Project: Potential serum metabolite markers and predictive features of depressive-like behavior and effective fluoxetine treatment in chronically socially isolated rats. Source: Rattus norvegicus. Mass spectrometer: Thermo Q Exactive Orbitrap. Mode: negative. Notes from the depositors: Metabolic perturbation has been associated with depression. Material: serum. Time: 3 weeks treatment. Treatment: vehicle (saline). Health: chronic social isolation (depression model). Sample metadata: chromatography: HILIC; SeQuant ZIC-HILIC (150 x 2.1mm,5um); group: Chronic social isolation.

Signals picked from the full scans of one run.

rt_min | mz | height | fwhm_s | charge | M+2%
13.68 | 162.8402 | 2.2e4 | 37 | - | -
13.68 | 187.0087 | 1.2e4 | 70 | - | -
13.68 | 118.0173 | 1.0e4 | 103 | - | -
13.68 | 217.0834 | 1.0e4 | 43 | - | -
13.74 | 258.0385 | 7.3e4 | 13 | - | -
13.74 | 89.0338 | 4.9e4 | 50 | - | -
13.74 | 119.9483 | 4.4e4 | 50 | - | -
13.74 | 129.0206 | 2.7e4 | 13 | - | -
13.74 | 266.0880 | 1.2e4 | 27 | - | -
13.74 | 211.9141 | 1.2e4 | 53 | - | -
13.74 | 77.0156 | 1.1e4 | 23 | - | -
13.74 | 171.9873 | 8.9e3 | 43 | - | -
13.74 | 146.0259 | 7.6e3 | 80 | - | -
13.79 | 202.0841 | 7.0e4 | 13 | - | -
13.79 | 161.0578 | 6.0e4 | 13 | - | -
13.79 | 112.9911 | 2.0e4 | 30 | - | -
13.79 | 282.9578 | 1.1e4 | 53 | - | -
13.79 | 154.0633 | 9.5e3 | 103 | - | -
13.85 | 75.0090 | 3.9e5 | 33 | - | -
13.85 | 89.0225 | 2.8e5 | 23 | - | -
13.85 | 333.0591 | 1.1e5 | 17 | - | -
13.85 | 89.0027 | 7.9e4 | 116 | - | -
13.85 | 140.9873 | 5.2e4 | 96 | - | -
13.85 | 129.0400 | 9.6e3 | 33 | - | -
13.85 | 156.0062 | 8.5e3 | 47 | - | -
13.85 | 75.9666 | 7.5e3 | 123 | - | -
13.90 | 132.8691 | 5.2e5 | 17 | - | -
13.90 | 155.8753 | 1.8e5 | 56 | - | -
13.90 | 235.9264 | 8.6e4 | 17 | - | -
13.90 | 192.9294 | 7.9e4 | 30 | - | -
13.90 | 157.8731 | 7.4e4 | 63 | - | -
13.90 | 89.0152 | 5.3e4 | 30 | - | -
13.90 | 438.0755 | 5.0e4 | 23 | - | -
13.90 | 146.9245 | 4.2e4 | 17 | - | -
13.90 | 194.9247 | 3.8e4 | 33 | - | -
13.90 | 243.1714 | 3.0e4 | 13 | - | -
13.90 | 204.0485 | 2.8e4 | 30 | - | -
13.90 | 98.9079 | 2.5e4 | 20 | - | -
13.90 | 159.8705 | 2.4e4 | 53 | - | -
13.90 | 90.9340 | 1.7e4 | 36 | - | -
13.90 | 402.0256 | 1.4e4 | 20 | - | -
13.90 | 145.0994 | 1.3e4 | 30 | - | -
13.90 | 78.9594 | 1.2e4 | 30 | - | -
13.90 | 180.9245 | 1.0e4 | 66 | - | -
13.90 | 127.0040 | 7.8e3 | 40 | - | -
13.96 | 559.2038 | 2.6e5 | 13 | - | -
13.96 | 370.0882 | 2.6e5 | 17 | 1 | -
13.96 | 346.1271 | 1.6e5 | 17 | 1 | -
13.96 | 292.0723 | 7.8e4 | 17 | - | -
13.96 | 627.1914 | 7.6e4 | 17 | - | -
13.96 | 319.0910 | 4.4e4 | 17 | - | -
13.96 | 168.0440 | 3.6e4 | 17 | - | -
13.96 | 152.9969 | 3.4e4 | 17 | - | -
13.96 | 75.5269 | 3.4e4 | 13 | - | -
13.96 | 356.0986 | 3.2e4 | 13 | - | -
13.96 | 163.9093 | 2.8e4 | 23 | - | -
13.96 | 294.0692 | 2.6e4 | 17 | - | -
13.96 | 171.0074 | 2.4e4 | 36 | - | -
13.96 | 186.9237 | 1.9e4 | 20 | - | -
13.96 | 150.9926 | 1.1e4 | 16 | - | -
13.96 | 94.0396 | 1.0e4 | 189 | - | -
13.96 | 227.0665 | 9.5e3 | 33 | - | -
13.96 | 169.0879 | 9.3e3 | 36 | - | -
13.96 | 118.0312 | 8.5e3 | 109 | - | -
13.96 | 215.0104 | 8.2e3 | 135 | - | -
14.01 | 201.0387 | 4.4e5 | 30 | 1 | 2
14.01 | 247.0435 | 5.2e4 | 33 | - | -
14.01 | 695.1792 | 3.2e4 | 17 | - | -
14.01 | 414.1143 | 2.4e4 | 16 | - | -
14.01 | 78.9582 | 2.3e4 | 17 | - | -
14.01 | 165.9069 | 1.7e4 | 23 | - | -
14.01 | 739.2053 | 1.5e4 | 13 | - | -
14.01 | 360.0595 | 1.2e4 | 23 | - | -
14.01 | 386.0628 | 1.1e4 | 16 | - | -
14.01 | 763.1675 | 1.0e4 | 13 | - | -
14.01 | 188.9216 | 9.6e3 | 13 | - | -
14.01 | 261.0591 | 8.6e3 | 26 | - | -
14.07 | 89.0353 | 4.5e4 | 16 | - | -
14.07 | 224.0683 | 3.0e4 | 16 | - | -
14.07 | 232.0941 | 1.9e4 | 20 | - | -
14.07 | 199.0232 | 1.8e4 | 26 | - | -
14.07 | 506.0633 | 1.6e4 | 20 | - | -
14.12 | 129.0570 | 2.6e5 | 33 | - | -
14.12 | 101.0254 | 2.3e5 | 53 | - | -
14.12 | 130.9847 | 2.4e4 | 20 | - | -
14.12 | 187.0427 | 2.1e4 | 93 | - | -
14.12 | 482.1020 | 1.9e4 | 23 | - | -
14.12 | 245.0527 | 1.0e4 | 103 | - | -
14.12 | 550.0901 | 9.3e3 | 23 | - | -
14.12 | 163.0410 | 8.8e3 | 66 | - | -
14.12 | 187.0232 | 7.8e3 | 20 | - | -
14.12 | 265.1477 | 7.2e3 | 43 | - | -
14.18 | 89.0473 | 7.3e4 | 16 | - | -
14.18 | 268.1037 | 2.3e4 | 36 | - | -
14.18 | 280.0285 | 1.5e4 | 30 | - | -
14.18 | 127.0047 | 7.4e3 | 40 | - | -
14.18 | 139.0525 | 7.2e3 | 23 | - | -
14.23 | 126.9372 | 3.9e5 | 40 | - | -
14.23 | 128.9343 | 2.7e5 | 46 | - | -
14.23 | 195.9928 | 4.0e4 | 33 | - | -
14.23 | 220.0080 | 3.8e4 | 26 | - | -
14.23 | 262.9895 | 3.0e4 | 30 | - | -
14.23 | 292.9867 | 2.1e4 | 36 | - | -
14.23 | 112.9829 | 2.0e4 | 115 | - | -
14.23 | 152.0029 | 1.7e4 | 30 | - | -
14.23 | 217.9745 | 1.1e4 | 20 | - | -
14.23 | 306.9992 | 8.4e3 | 69 | - | -
14.29 | 132.8691 | 5.4e5 | 43 | - | -
14.29 | 235.9265 | 4.5e5 | 13 | - | -
14.29 | 134.8663 | 3.8e5 | 172 | - | -
14.29 | 136.8644 | 1.5e5 | 119 | - | -
14.29 | 89.0025 | 6.0e4 | 43 | - | -
14.29 | 146.9842 | 5.6e4 | 112 | - | -
14.29 | 124.0086 | 5.2e4 | 40 | - | -
14.29 | 237.0555 | 3.7e4 | 13 | - | -
14.29 | 362.8754 | 3.3e4 | 17 | - | -
14.29 | 138.8614 | 3.2e4 | 119 | - | -
14.29 | 233.9308 | 2.9e4 | 17 | - | -
14.29 | 112.9837 | 2.0e4 | 63 | - | -
14.29 | 208.9352 | 1.0e4 | 27 | - | -
14.29 | 250.0181 | 1.0e4 | 30 | - | -
14.29 | 238.9320 | 9.3e3 | 112 | - | -
14.34 | 89.0222 | 3.0e5 | 50 | - | -
14.34 | 172.9587 | 3.0e4 | 33 | - | -
14.34 | 77.0157 | 1.3e4 | 53 | - | -
14.34 | 162.0207 | 9.4e3 | 33 | - | -
14.40 | 174.0028 | 3.6e5 | 109 | - | -
14.40 | 177.0129 | 1.3e4 | 96 | - | -
14.40 | 126.9063 | 1.3e4 | 115 | - | -
14.40 | 394.8902 | 1.1e4 | 66 | - | -
14.40 | 157.0162 | 7.1e3 | 30 | - | -
14.45 | 61.9883 | 5.2e5 | 30 | - | -
14.45 | 227.1155 | 4.0e5 | 13 | 1 | -
14.45 | 66.0097 | 6.5e4 | 364 | - | -
14.45 | 215.0335 | 4.1e4 | 115 | - | -
14.45 | 89.0426 | 1.3e4 | 27 | - | -
14.45 | 171.0672 | 8.2e3 | 56 | - | -
14.45 | 124.0164 | 7.5e3 | 115 | - | -
14.51 | 75.0090 | 3.8e5 | 23 | - | -
14.51 | 116.9085 | 1.6e5 | 113 | - | -
14.51 | 104.9550 | 2.1e4 | 122 | - | -
14.51 | 145.9428 | 1.3e4 | 135 | - | -
14.51 | 293.0489 | 1.1e4 | 36 | - | -
14.56 | 126.9372 | 3.8e5 | 17 | - | -
14.56 | 112.9897 | 2.8e4 | 26 | - | -
14.56 | 242.0521 | 2.7e4 | 115 | - | -
14.56 | 176.8441 | 9.5e3 | 115 | - | -
14.56 | 178.0448 | 7.9e3 | 79 | - | -
14.67 | 75.0090 | 3.1e5 | 23 | - | -
14.67 | 89.0032 | 5.7e4 | 17 | - | -
14.67 | 221.9739 | 2.5e4 | 20 | - | -
14.67 | 89.0496 | 2.0e4 | 20 | - | -
14.67 | 144.9444 | 1.8e4 | 73 | - | -
14.67 | 217.0302 | 1.3e4 | 115 | - | -
14.73 | 118.9054 | 1.9e5 | 63 | - | -
14.73 | 86.0002 | 1.7e5 | 17 | - | -
14.73 | 135.0311 | 1.5e5 | 36 | - | -
14.73 | 224.0781 | 8.7e4 | 17 | - | -
14.73 | 214.0494 | 5.4e4 | 13 | - | -
14.73 | 197.1050 | 4.1e4 | 13 | - | -
14.73 | 268.1038 | 3.6e4 | 13 | - | -
14.73 | 304.9087 | 1.9e4 | 59 | - | -
14.73 | 326.9032 | 1.2e4 | 53 | - | -
14.73 | 234.9550 | 9.0e3 | 96 | - | -
14.73 | 172.8311 | 8.7e3 | 56 | - | -
14.73 | 78.9192 | 8.4e3 | 135 | - | -
14.73 | 201.9584 | 7.5e3 | 59 | - | -
14.78 | 132.8691 | 4.3e5 | 16 | - | -
14.78 | 116.9085 | 1.9e5 | 33 | - | -
14.78 | 159.9831 | 3.9e4 | 56 | - | -
14.78 | 129.0206 | 3.0e4 | 23 | - | -
14.78 | 131.9857 | 2.4e4 | 79 | - | -
14.78 | 121.9454 | 2.3e4 | 102 | - | -
14.78 | 208.9614 | 1.3e4 | 49 | - | -
14.78 | 240.9112 | 9.8e3 | 116 | - | -
14.78 | 216.9375 | 8.6e3 | 46 | - | -
14.84 | 203.0055 | 8.5e4 | 63 | 1 | 14
14.84 | 89.0476 | 6.2e4 | 43 | - | -
14.84 | 258.1458 | 3.1e4 | 17 | - | -
14.84 | 258.9157 | 2.3e4 | 109 | - | -
14.84 | 94.9258 | 2.0e4 | 172 | - | -
14.84 | 175.0062 | 1.7e4 | 63 | - | -
14.84 | 175.9695 | 1.4e4 | 72 | - | -
14.84 | 94.9815 | 1.2e4 | 115 | - | -
14.84 | 319.2277 | 8.7e3 | 59 | - | -
14.84 | 302.9294 | 8.6e3 | 56 | - | -
14.89 | 201.1364 | 4.3e5 | 13 | 1 | -
14.89 | 272.9588 | 2.6e4 | 43 | 1 | -
14.89 | 253.1195 | 1.2e4 | 20 | - | -
14.89 | 136.9110 | 9.3e3 | 36 | - | -
14.89 | 80.9173 | 9.2e3 | 79 | - | -
14.95 | 172.9950 | 3.4e4 | 59 | - | -
14.95 | 132.9824 | 3.1e4 | 66 | - | -
14.95 | 172.8686 | 2.6e4 | 86 | - | -
14.95 | 148.9508 | 2.1e4 | 76 | - | -
14.95 | 129.0057 | 1.8e4 | 59 | - | -
14.95 | 315.0183 | 1.8e4 | 72 | - | -
14.95 | 150.9480 | 1.0e4 | 79 | - | -
14.95 | 406.9670 | 9.4e3 | 56 | - | -
14.95 | 172.9478 | 8.1e3 | 16 | - | -
